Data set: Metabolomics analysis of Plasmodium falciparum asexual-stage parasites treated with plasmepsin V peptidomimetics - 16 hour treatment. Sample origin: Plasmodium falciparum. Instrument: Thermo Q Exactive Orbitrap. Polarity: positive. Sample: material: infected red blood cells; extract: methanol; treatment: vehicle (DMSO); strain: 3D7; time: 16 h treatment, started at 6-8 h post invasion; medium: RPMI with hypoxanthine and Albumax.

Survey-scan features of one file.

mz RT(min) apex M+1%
200.092 4.63 2.2e5 -
195.065 4.63 2.1e5 -
86.952 4.63 2.1e5 -
393.222 4.63 1.9e5 -
183.101 4.63 1.8e5 -
219.076 4.63 1.8e5 -
409.160 4.63 1.8e5 -
274.091 4.63 1.8e5 -
141.091 4.63 1.6e5 -
280.078 4.63 1.4e5 -
180.065 4.63 9.8e4 -
789.673 4.63 9.2e4 -
204.086 4.63 8.5e4 -
170.117 4.63 7.0e4 -
186.076 4.63 6.3e4 -
530.281 4.64 3.8e5 -
230.102 4.64 3.6e5 -
259.165 4.64 2.2e5 -
209.164 4.66 1.6e5 -
473.840 4.66 1.4e5 -
226.180 4.66 1.3e5 -
174.112 4.66 1.0e5 -
839.697 4.66 8.3e4 -
212.935 4.67 4.6e5 -
728.561 4.67 1.1e5 -
100.112 4.67 1.1e5 -
187.086 4.67 1.1e5 -
717.524 4.67 9.2e4 -
114.091 4.69 1.0e5 -
280.263 4.69 7.1e4 -
190.107 4.69 5.9e4 -
360.255 4.70 2.7e5 -
842.716 4.70 1.0e5 -
227.139 4.70 8.6e4 -
796.581 4.70 8.3e4 -
698.528 4.72 1.2e5 -
106.971 4.72 1.0e5 -
235.921 4.72 9.8e4 -
915.793 4.72 9.4e4 -
777.558 4.72 7.3e4 -
